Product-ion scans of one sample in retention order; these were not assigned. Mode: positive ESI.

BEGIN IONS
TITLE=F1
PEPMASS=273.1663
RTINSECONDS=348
273.168 100
263.918 36
219.224 34
250.026 28
196.912 26
261.939 24
241.900 24
228.963 23
231.935 23
271.141 22
END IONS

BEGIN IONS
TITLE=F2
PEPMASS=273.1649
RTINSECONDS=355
141.086 100
220.923 79
265.928 79
204.954 76
109.106 70
254.162 61
END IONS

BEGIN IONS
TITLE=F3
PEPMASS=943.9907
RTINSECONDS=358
943.997 100
832.702 12
90.975 11
482.307 11
560.593 11
909.506 10
792.686 10
684.305 9
841.062 8
95.050 8
END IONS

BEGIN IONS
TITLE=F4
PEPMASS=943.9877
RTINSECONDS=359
943.993 100
886.720 22
650.704 19
778.975 19
479.216 14
80.953 14
834.692 14
385.089 13
771.628 13
779.620 12
END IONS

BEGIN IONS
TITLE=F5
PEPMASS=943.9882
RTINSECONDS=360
943.993 100
898.971 14
653.343 12
595.309 10
185.098 9
668.760 9
745.651 9
874.857 9
882.644 9
435.061 8
END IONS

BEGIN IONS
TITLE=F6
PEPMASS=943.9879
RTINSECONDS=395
943.994 100
367.043 16
833.466 16
870.609 15
812.755 15
636.693 14
117.091 13
632.689 13
908.754 13
362.184 12
END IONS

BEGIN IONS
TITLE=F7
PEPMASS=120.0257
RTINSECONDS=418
84.960 100
97.010 100
111.007 95
91.049 77
117.965 69
106.012 21
END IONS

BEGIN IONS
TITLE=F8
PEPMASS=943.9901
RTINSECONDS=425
943.997 100
628.809 28
833.766 25
768.589 22
500.971 19
856.699 18
855.632 17
562.117 16
233.025 15
839.134 15
END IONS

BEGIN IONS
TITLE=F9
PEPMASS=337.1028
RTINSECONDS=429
337.108 100
292.931 18
235.959 17
101.064 7
76.982 4
284.815 4
END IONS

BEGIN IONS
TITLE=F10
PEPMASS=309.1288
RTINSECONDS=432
309.130 100
244.050 22
200.858 21
235.209 20
272.853 20
231.871 19
262.867 19
258.840 17
292.151 16
276.872 15
END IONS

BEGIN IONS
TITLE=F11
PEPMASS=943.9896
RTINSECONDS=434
943.995 100
308.022 23
602.732 21
844.623 20
791.206 18
885.036 18
428.947 16
140.080 15
466.785 13
734.647 13
END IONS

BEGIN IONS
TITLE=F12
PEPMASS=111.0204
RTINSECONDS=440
100.012 100
88.021 97
END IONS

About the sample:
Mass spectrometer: maXis
Method: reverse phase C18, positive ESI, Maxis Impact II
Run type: blank
Data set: Lululemon clothes study
